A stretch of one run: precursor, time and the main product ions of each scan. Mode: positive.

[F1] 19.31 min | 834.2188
223.0636 27.1
225.0428 10.6
266.9991 20.9
281.0510 45.0
285.0096 20.1
299.0613 20.0
341.0177 25.0
355.0696 100.0
359.0284 10.5
429.0886 8.3

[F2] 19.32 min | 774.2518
149.0450 8.8
223.0637 14.8
266.9989 21.8
281.0512 26.2
285.0098 24.1
299.0615 13.2
341.0177 37.8
355.0696 100.0
359.0287 19.5
429.0883 7.5

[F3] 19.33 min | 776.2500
223.0636 23.9
266.9993 23.9
281.0516 26.3
285.0092 25.2
341.0167 37.3
342.0183 18.8
343.0159 28.4
355.0695 100.0
356.0704 54.2
357.0678 76.2

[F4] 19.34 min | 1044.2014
832.0716 6.5
907.0376 30.7
923.0908 12.3
939.1278 12.0
985.9674 10.0
995.0482 61.8
996.7822 8.8
1010.9154 100.0
1027.7323 7.3
1028.5786 6.9

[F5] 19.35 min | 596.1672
149.0449 11.0
221.0844 32.3
239.0951 7.3
266.9990 14.5
281.0512 22.3
285.0097 16.8
299.0616 10.4
355.0697 100.0
400.9844 15.8
415.0368 10.3

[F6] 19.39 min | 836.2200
223.0639 39.6
266.9993 19.2
281.0508 59.0
282.0502 18.3
283.0483 18.1
285.0102 24.2
299.0611 29.7
355.0694 100.0
356.0705 37.8
357.0675 68.2

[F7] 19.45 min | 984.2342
354.9868 54.6
445.0873 57.0
489.0922 51.4
504.9327 71.7
671.4955 56.7
710.9431 100.0
727.1328 94.4
895.8779 81.0
948.4305 51.2
966.1099 47.0

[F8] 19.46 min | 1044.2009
489.0952 19.6
905.0231 63.3
936.9836 24.4
959.5250 24.5
986.2642 78.6
993.0187 59.2
1001.2745 34.7
1009.0030 100.0
1025.9073 67.2
1026.8472 52.6

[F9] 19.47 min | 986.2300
341.1147 28.8
428.9755 30.4
430.2864 26.7
687.7303 28.3
713.1136 48.2
727.0917 100.0
850.1808 43.5
941.7242 25.3
951.1514 40.5
967.5067 38.4

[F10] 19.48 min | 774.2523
149.0447 6.6
223.0637 14.7
266.9990 17.3
281.0511 31.2
285.0097 19.7
299.0614 14.7
341.0176 37.0
355.0697 100.0
359.0284 17.8
429.0887 11.5

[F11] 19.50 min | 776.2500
223.0635 18.0
266.9987 24.1
281.0508 41.2
285.0092 24.0
341.0169 33.5
342.0180 18.3
343.0148 33.1
355.0693 100.0
356.0703 52.7
357.0674 83.0

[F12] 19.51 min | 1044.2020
745.0444 12.8
907.1299 15.2
928.0857 12.0
938.0284 12.3
961.7005 27.4
988.7795 18.6
994.9723 100.0
1010.5646 44.3
1011.2318 63.3
1013.7644 11.0

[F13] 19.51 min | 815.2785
111.9963 10.8
291.0075 10.3
349.2175 12.6
384.7339 11.0
468.7951 10.8
473.4768 10.4
604.9633 10.8
794.4746 11.4
796.5779 100.0
797.5756 59.9

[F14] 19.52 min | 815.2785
528.3812 6.0
717.6099 6.2
730.1395 8.2
737.4755 6.8
757.3236 21.2
773.8671 9.9
778.4672 7.4
796.6151 92.2
797.6027 100.0
799.4774 6.9

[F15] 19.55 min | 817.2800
221.1332 14.5
460.9819 12.0
488.9749 10.2
623.0094 31.6
697.0332 23.8
710.9876 100.0
727.1196 67.7
785.1805 60.6
798.9034 38.0
801.0453 23.9

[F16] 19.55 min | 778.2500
266.9982 18.3
281.0503 27.6
283.0475 32.4
287.0065 25.7
343.0149 36.7
355.0688 43.5
356.0699 40.9
357.0673 100.0
358.0677 40.0
359.0641 32.4

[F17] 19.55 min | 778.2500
357.0480 67.5
371.1252 45.2
372.1039 48.8
373.0956 99.5
374.1341 45.8
375.0711 53.1
431.0752 46.5
447.0744 100.0
448.1505 58.9
449.0807 67.2

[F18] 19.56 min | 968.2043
757.0127 3.0
844.9227 64.6
860.3286 13.7
861.0337 100.0
862.3019 2.6
879.8613 2.9
919.1377 2.4
933.2347 4.7
950.2910 6.9
951.0311 13.1

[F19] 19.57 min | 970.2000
446.3494 13.4
657.5201 21.9
658.6080 18.6
671.4854 100.0
672.3335 51.1
775.7692 16.0
847.0340 33.3
863.0781 38.1
881.9669 13.1
951.6091 19.9

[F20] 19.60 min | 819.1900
221.2064 6.5
537.0397 7.0
625.0771 19.9
698.9387 26.8
712.3009 19.1
713.0756 100.0
728.4514 12.0
729.1736 29.3
786.9990 41.3
801.0928 33.8

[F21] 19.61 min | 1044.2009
831.9189 4.2
906.0710 11.3
960.3932 4.6
993.8622 72.2
994.5982 5.9
1009.0027 15.1
1010.0627 100.0
1011.2634 5.8
1026.6826 12.0
1028.0011 18.0

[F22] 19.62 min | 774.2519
223.0634 15.6
225.0426 7.1
266.9987 18.4
281.0510 31.7
285.0096 18.4
299.0609 15.1
341.0175 33.7
355.0696 100.0
359.0282 18.9
429.0885 10.1

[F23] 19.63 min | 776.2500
223.0634 18.9
281.0514 40.3
283.0497 19.0
285.0092 25.1
299.0620 18.4
341.0180 33.8
343.0150 30.9
355.0693 100.0
356.0706 49.3
357.0674 91.6

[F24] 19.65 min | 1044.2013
742.9813 4.5
856.6890 4.3
905.0192 20.6
920.9890 4.8
979.1003 3.6
993.0082 93.8
1008.9065 100.0
1009.6399 4.1
1025.6224 12.5
1026.5674 9.4

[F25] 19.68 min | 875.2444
615.4105 43.5
790.2294 48.9
815.4053 63.5
816.6793 38.8
838.7415 49.2
839.6755 100.0
840.6157 62.0
856.8170 97.5
857.6074 65.3
858.6386 50.8

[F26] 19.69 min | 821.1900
553.0340 12.0
624.9769 13.5
626.9822 17.2
701.0312 39.5
713.0337 21.5
714.0433 37.5
714.9595 100.0
731.0411 49.4
789.0533 48.3
803.0012 45.1

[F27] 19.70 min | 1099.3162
703.5551 60.3
879.1548 50.5
906.9737 66.2
937.8751 69.4
938.8254 100.0
984.9294 55.0
1042.1008 54.1
1042.9124 43.9
1050.9805 50.7
1054.7209 45.6

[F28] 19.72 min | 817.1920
221.0474 10.5
622.8900 23.9
696.9451 36.5
710.0362 11.2
711.0025 100.0
726.5150 6.9
727.1572 30.4
785.0535 26.5
798.9261 24.7
799.7576 9.4

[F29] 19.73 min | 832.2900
281.0453 39.5
341.0590 9.0
355.0563 21.0
371.1175 14.5
429.0604 45.2
445.1437 15.0
502.0466 6.2
503.0558 100.0
519.0485 8.8
741.0142 61.2

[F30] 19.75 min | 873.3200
309.2911 43.6
370.2443 33.6
788.3795 96.3
815.2743 95.1
826.5135 81.1
827.5901 40.4
837.3067 87.3
854.7868 33.9
855.5608 100.0
856.5656 77.5

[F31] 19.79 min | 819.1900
624.9372 17.8
699.0028 29.7
711.3726 15.8
712.3470 25.8
713.0703 100.0
729.1402 25.3
730.9454 7.9
787.0004 10.5
801.0837 21.5
802.9031 7.9

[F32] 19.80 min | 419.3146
85.0622 22.7
127.0170 70.4
148.9512 44.0
166.9669 1.7
272.7614 1.0
275.0748 100.0
293.1457 31.3

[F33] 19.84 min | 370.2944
81.0788 6.7
98.1025 11.6
123.0049 100.0
154.0836 37.6
199.1884 24.7
217.1243 6.9
312.1901 3.8
323.9568 3.4
339.2760 9.1
352.3788 3.2

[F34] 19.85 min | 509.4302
123.0896 2.0
154.1018 27.1
356.2807 100.0
357.4311 7.6
449.4037 4.2
450.4907 2.2
473.5567 1.4
478.3715 27.2
479.4316 3.7
491.4965 5.0

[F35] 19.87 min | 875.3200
789.8445 29.4
790.5821 28.4
793.3668 35.2
797.6386 21.2
815.2543 72.7
816.9615 24.0
826.3753 23.3
839.3927 27.3
857.2505 43.9
858.4080 100.0

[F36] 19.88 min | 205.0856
104.0677 19.4
105.0032 8.3
127.1413 5.7
131.0515 1.4
143.9824 7.2
145.0650 22.5
148.9750 100.0
163.8458 35.4
187.0517 7.2

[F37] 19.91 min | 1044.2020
816.9157 14.5
830.8549 32.8
904.9576 19.2
919.0329 14.6
937.1107 11.8
959.1067 11.7
993.0366 100.0
1008.5103 18.4
1009.1236 78.2
1025.9111 14.5

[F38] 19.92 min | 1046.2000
832.0717 19.9
833.0232 37.8
848.9287 10.1
892.9898 8.0
906.8396 29.3
939.0569 38.6
961.5203 9.8
994.9284 100.0
1010.9625 70.9
1028.8698 16.7

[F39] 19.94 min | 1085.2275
517.3419 29.9
745.3433 66.2
758.8395 55.6
834.7858 38.5
950.6387 100.0
993.0033 42.2
1001.3275 54.3
1047.5632 52.4
1068.7649 29.4
1075.8197 35.7

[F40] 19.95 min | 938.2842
149.0447 12.0
223.0639 11.2
237.0793 57.5
266.9987 16.7
281.0513 30.5
285.0099 23.4
299.0610 16.2
341.0173 46.2
355.0695 100.0
359.0285 23.2

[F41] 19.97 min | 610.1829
149.0452 19.4
221.0848 43.3
266.9996 22.0
281.0519 29.9
285.0102 25.7
299.0623 13.4
355.0705 100.0
356.0710 20.1
400.9853 21.5
415.0377 10.7

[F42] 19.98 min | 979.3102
520.3080 73.7
632.4841 67.3
864.4910 61.8
890.9819 53.6
894.4726 92.9
919.4942 54.3
941.6130 93.5
942.7413 100.0
943.7626 76.2
961.7142 83.7

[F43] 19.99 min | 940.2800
237.0793 78.0
266.9997 29.2
281.0511 48.6
285.0098 24.3
341.0175 60.5
343.0154 26.8
355.0694 100.0
356.0702 42.6
357.0674 57.4
359.0278 27.2

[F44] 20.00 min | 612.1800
149.0447 18.1
221.0842 37.3
223.0807 16.9
281.0510 21.1
283.0484 15.7
355.0697 66.5
356.0704 44.0
357.0674 100.0
402.9821 19.4
417.0344 14.2

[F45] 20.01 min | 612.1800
221.0895 5.4
281.0633 4.3
283.0707 4.7
355.1099 63.7
356.1151 51.4
357.0942 100.0
371.1090 3.6
373.1145 5.1
579.0862 7.1
595.1322 3.5

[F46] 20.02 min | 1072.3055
266.8937 14.5
280.9612 33.6
340.9205 16.5
354.9394 100.0
371.0554 21.7
428.9577 63.8
444.9539 15.8
502.9572 45.8
576.9501 17.5
1036.9542 96.1

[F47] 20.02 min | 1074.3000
281.1416 17.6
355.0622 44.8
356.1991 19.4
371.0721 17.2
429.1676 26.2
430.1293 20.7
431.0892 16.5
504.1661 18.5
505.2080 17.3
1039.1296 100.0

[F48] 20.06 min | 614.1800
149.0447 21.5
221.0842 29.9
223.0806 33.2
283.0480 22.8
287.0064 22.7
355.0695 20.2
356.0700 31.7
357.0673 100.0
358.0677 49.1
359.0652 51.1

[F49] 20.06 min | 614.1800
223.0558 4.6
283.0147 5.6
355.0413 21.7
356.0521 30.8
357.0533 100.0
358.0473 54.4
359.0130 63.3
373.0523 5.0
581.0303 9.4
597.0601 4.0

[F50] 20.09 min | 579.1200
221.1294 71.9
221.9931 35.5
223.1112 67.4
281.1916 36.0
282.1016 22.8
301.1158 20.0
356.0695 60.9
356.9814 100.0
417.0262 95.6
491.1021 35.2

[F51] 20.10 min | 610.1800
149.0447 7.3
221.0842 24.5
239.0949 5.3
266.9988 5.8
281.0510 16.0
285.0095 6.2
299.0613 7.8
355.0694 100.0
400.9841 10.1
415.0363 11.2

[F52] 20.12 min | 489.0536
147.0654 8.3
149.0446 13.4
157.0743 2.1
187.9202 2.3
248.9804 2.1
355.9207 2.3
400.9839 100.0
418.9951 20.1
486.7692 2.1
489.0535 4.3

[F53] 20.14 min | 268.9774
124.1565 1.0
177.9325 0.8
212.1859 0.8
232.8186 0.9
238.9680 1.0
252.9646 2.9
268.9812 100.0

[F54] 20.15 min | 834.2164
696.9772 3.5
711.0016 11.3
727.0421 19.4
745.9318 3.7
785.0421 8.4
799.0583 26.9
801.1871 5.7
815.4919 7.7
816.4987 22.7
817.1289 100.0

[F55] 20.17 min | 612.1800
149.0447 16.9
221.0841 37.4
223.0805 14.5
281.0507 20.5
283.0479 13.9
285.0095 14.4
355.0693 60.5
356.0701 38.1
357.0672 100.0
402.9819 19.4

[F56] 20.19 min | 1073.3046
281.0276 27.8
355.0530 67.8
356.0674 24.6
357.0941 24.1
371.0879 21.1
429.1878 21.4
431.0476 14.9
503.2245 14.3
1038.1591 40.8
1039.1488 100.0

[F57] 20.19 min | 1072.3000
266.9523 16.1
281.0176 30.0
341.0566 16.8
355.0210 96.1
429.0483 49.7
503.0314 38.5
576.9354 10.0
798.7938 9.9
1035.8226 13.2
1037.0798 100.0

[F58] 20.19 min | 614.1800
221.0842 31.0
223.0805 28.9
268.9958 20.9
283.0482 24.6
287.0067 21.3
355.0698 20.3
356.0702 24.4
357.0674 100.0
358.0674 48.2
359.0654 66.0

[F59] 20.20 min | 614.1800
221.0312 4.4
283.0602 5.3
355.0228 18.1
355.9934 21.8
356.9813 100.0
357.9816 44.8
359.0031 66.7
373.0326 5.5
580.9659 8.8
596.8593 6.5

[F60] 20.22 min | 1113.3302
664.4874 55.7
697.4780 29.1
771.9329 77.2
1013.2795 74.9
1052.9674 46.9
1053.6752 100.0
1074.7450 45.7
1077.2307 50.3
1081.5693 49.3
1095.6436 46.3

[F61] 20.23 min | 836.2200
447.1556 2.8
712.9949 7.0
727.9922 3.8
729.0915 15.9
787.0630 7.5
800.2872 4.4
801.0848 26.0
803.1047 7.1
817.2855 4.7
818.8965 100.0

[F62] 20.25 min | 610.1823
149.0447 12.5
221.0841 32.7
239.0948 7.8
266.9986 14.4
281.0509 23.6
285.0094 15.2
299.0613 10.4
355.0693 100.0
400.9841 16.0
415.0361 10.9

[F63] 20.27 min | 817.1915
542.2943 26.4
594.9015 32.6
711.0970 36.9
727.1032 32.7
728.8295 25.0
732.3981 16.0
757.5532 20.9
798.4426 77.6
799.3747 100.0
800.3936 62.9

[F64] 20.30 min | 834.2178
354.9337 15.0
429.0049 13.0
445.0737 8.5
697.0443 8.0
710.9974 10.0
726.9385 10.6
784.9390 14.9
798.9789 44.5
801.0736 11.9
816.9704 100.0

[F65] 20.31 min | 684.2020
147.0654 48.2
149.0446 80.7
221.0841 100.0
225.0424 23.3
281.0507 24.1
341.0172 40.2
355.0694 27.7
359.0277 21.4
400.9841 73.4
475.0031 42.3

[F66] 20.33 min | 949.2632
595.3547 12.3
682.9255 7.8
693.2801 7.5
813.4114 7.2
844.9404 11.9
863.8678 15.2
888.9086 19.6
906.0264 7.9
931.4836 24.7
933.0972 100.0

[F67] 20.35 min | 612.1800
149.0448 17.0
221.0842 36.6
223.0806 16.1
281.0507 17.1
283.0481 15.7
355.0695 61.3
356.0703 39.9
357.0674 100.0
402.9814 20.7
417.0332 13.0

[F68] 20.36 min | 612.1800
221.0563 4.8
280.9997 4.9
283.0623 3.6
355.0062 59.3
356.0250 40.1
357.0027 100.0
371.0109 3.1
373.0222 4.3
579.0238 7.5
594.9050 3.5

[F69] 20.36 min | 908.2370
223.0637 30.0
225.0426 12.9
266.9989 21.4
281.0510 46.1
285.0096 24.2
299.0613 23.2
341.0176 43.2
355.0696 100.0
359.0283 22.3
429.0887 12.7

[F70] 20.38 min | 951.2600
533.3387 31.7
773.3169 24.4
805.9293 25.5
847.0941 43.8
862.6931 28.2
866.3317 25.8
890.6757 31.7
893.6375 41.7
933.5165 100.0
935.1294 89.7

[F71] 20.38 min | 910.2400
223.0636 36.1
266.9988 23.6
281.0514 58.4
285.0101 26.1
299.0615 30.3
341.0171 43.4
355.0699 100.0
356.0704 52.2
357.0676 57.5
359.0299 23.9

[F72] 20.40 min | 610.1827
147.0656 6.8
149.0448 12.5
221.0843 32.8
266.9988 14.4
281.0511 23.1
285.0096 15.3
299.0615 10.7
355.0696 100.0
400.9843 16.1
415.0366 10.4

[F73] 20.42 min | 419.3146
71.0852 8.5
85.0725 23.4
126.9824 61.8
148.9095 41.8
166.8696 2.3
273.2064 1.9
274.9791 100.0
293.0687 33.9

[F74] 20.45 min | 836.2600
355.0688 100.0
357.0396 60.8
371.0807 91.1
372.0780 54.0
373.1500 72.3
429.0795 58.8
431.0552 62.0
445.1053 48.0
446.1218 55.4
447.0394 70.5

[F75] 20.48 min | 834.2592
223.0635 12.8
225.0434 10.4
266.9987 23.8
281.0508 46.5
285.0098 24.0
299.0606 18.7
341.0171 44.2
355.0696 100.0
359.0286 21.4
747.4891 17.6

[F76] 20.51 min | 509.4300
123.0704 3.3
154.0874 22.9
356.2929 71.9
357.3400 3.1
424.6947 2.8
478.4342 25.7
479.4768 2.1
491.5688 3.4
492.4186 1.6
509.4317 100.0

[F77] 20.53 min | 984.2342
672.4136 27.7
686.5673 16.7
700.4696 37.8
848.4222 22.2
894.2199 22.6
924.4341 22.6
926.2590 33.7
933.2452 27.2
948.9773 100.0
965.4792 45.4

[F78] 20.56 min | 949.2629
221.0602 4.1
683.2170 3.9
757.0548 13.0
771.1313 6.0
809.1089 6.3
845.0638 44.1
864.4923 4.9
913.9850 4.5
932.4576 27.0
933.1034 100.0

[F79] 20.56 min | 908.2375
223.0636 19.5
225.0428 9.1
266.9988 19.7
281.0510 38.6
285.0095 22.0
299.0613 18.3
341.0175 40.1
355.0695 100.0
359.0283 19.6
429.0884 11.4

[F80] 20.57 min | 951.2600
589.4290 3.9
633.3510 5.5
759.0162 6.5
841.7948 3.3
847.1263 43.5
890.5325 4.3
916.1258 3.5
932.6098 11.8
934.0631 19.9
935.0655 100.0

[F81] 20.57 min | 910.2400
223.0637 27.8
266.9990 22.9
281.0508 54.3
285.0096 31.0
341.0174 40.9
343.0153 19.4
355.0695 100.0
356.0702 48.8
357.0674 61.3
359.0280 19.5

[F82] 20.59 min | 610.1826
149.0448 12.7
221.0843 32.4
239.0950 6.8
266.9989 14.0
281.0511 21.9
285.0096 15.9
299.0614 10.0
355.0696 100.0
400.9843 15.4
415.0366 10.2

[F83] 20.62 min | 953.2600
327.2183 38.9
774.1265 28.9
837.2856 24.9
847.8649 38.2
864.9332 41.0
917.4700 24.1
920.1628 69.3
921.0941 30.0
935.0289 25.6
937.0008 100.0

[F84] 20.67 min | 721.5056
105.9576 54.3
136.0659 52.9
276.1064 57.8
285.9644 62.2
311.3046 54.0
341.6680 55.2
551.3220 100.0
570.7439 55.2
571.2837 51.2
579.8776 54.0

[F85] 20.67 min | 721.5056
391.0143 27.9
636.0392 28.8
636.7059 24.4
661.4185 100.0
663.2234 56.4
685.3867 67.9
697.5012 21.4
703.3452 47.4
704.4192 52.7
712.1091 26.8

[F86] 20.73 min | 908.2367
207.0323 11.0
223.0635 28.6
225.0424 14.0
266.9987 21.4
281.0509 55.1
285.0094 26.4
299.0613 28.6
341.0174 45.1
355.0695 100.0
359.0283 20.7

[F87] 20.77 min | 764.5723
102.1274 100.0

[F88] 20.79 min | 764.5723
663.5425 20.9
675.3505 19.8
718.6330 18.0
720.8127 19.8
728.6372 20.6
729.6210 22.7
745.5071 40.4
746.6328 86.6
747.5925 100.0
748.5161 38.2

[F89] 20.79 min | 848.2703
149.0447 23.0
223.0633 15.3
266.9987 27.2
281.0512 48.2
285.0095 32.3
299.0611 23.3
341.0175 60.5
355.0699 100.0
359.0283 33.6
429.0882 15.1

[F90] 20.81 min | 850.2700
149.0446 24.6
266.9974 24.6
281.0507 51.5
341.0187 61.4
342.0178 31.5
343.0158 26.3
355.0697 100.0
356.0719 45.2
357.0660 63.2
359.0303 22.9

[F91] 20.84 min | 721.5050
283.3256 51.6
299.3317 18.9
301.1311 32.5
636.3034 100.0
636.9648 59.3
662.6992 22.0
663.5324 70.3
675.2233 34.8
703.3671 19.3
704.4485 43.1

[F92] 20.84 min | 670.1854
149.0448 19.7
221.0842 37.4
225.0427 17.2
281.0511 16.2
285.0096 12.5
341.0176 100.0
355.0696 53.3
359.0283 47.0
400.9842 14.7
429.0885 31.3

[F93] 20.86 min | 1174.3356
840.4596 98.6
846.9495 100.0
1038.4879 29.5
1052.8682 78.1
1085.9485 44.0
1115.7565 38.4
1132.8002 33.2
1133.4459 33.2
1155.6289 69.0
1156.5988 65.2

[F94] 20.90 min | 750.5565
607.3625 10.2
663.3458 100.0
690.2709 1.0
732.3235 1.6

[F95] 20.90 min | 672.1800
149.0447 37.5
221.0840 50.0
341.0175 92.9
342.0182 46.9
343.0152 100.0
355.0695 44.7
357.0673 57.0
359.0280 39.0
361.0260 44.5
431.0860 40.7

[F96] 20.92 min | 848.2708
149.0448 9.7
223.0636 11.3
266.9987 21.4
281.0510 28.5
285.0096 19.1
299.0612 15.3
341.0175 37.6
355.0695 100.0
359.0277 17.8
429.0869 10.8

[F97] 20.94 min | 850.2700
223.0633 21.3
266.9979 26.8
281.0507 41.7
285.0097 25.0
341.0173 46.5
342.0183 25.2
343.0153 26.3
355.0697 100.0
356.0698 51.1
357.0672 68.8

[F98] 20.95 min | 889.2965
593.2709 11.9
774.3840 17.5
801.6310 29.2
802.8547 12.1
804.6457 39.3
829.5798 16.3
853.7276 14.2
870.7520 100.0
871.6033 99.1
879.2352 37.2

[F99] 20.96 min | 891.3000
463.1398 22.8
668.9161 35.3
728.8314 16.8
802.9233 100.0
803.8342 29.4
806.9332 19.4
845.8984 16.1
873.5513 15.7
876.8340 19.1
882.6261 25.6

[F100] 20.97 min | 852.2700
267.0000 15.8
281.0508 26.4
285.0085 16.2
341.0164 18.3
343.0158 27.1
355.0692 49.4
356.0685 44.2
357.0668 100.0
358.0679 37.6
361.0276 15.2

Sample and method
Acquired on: LTQ Velos ETD
Study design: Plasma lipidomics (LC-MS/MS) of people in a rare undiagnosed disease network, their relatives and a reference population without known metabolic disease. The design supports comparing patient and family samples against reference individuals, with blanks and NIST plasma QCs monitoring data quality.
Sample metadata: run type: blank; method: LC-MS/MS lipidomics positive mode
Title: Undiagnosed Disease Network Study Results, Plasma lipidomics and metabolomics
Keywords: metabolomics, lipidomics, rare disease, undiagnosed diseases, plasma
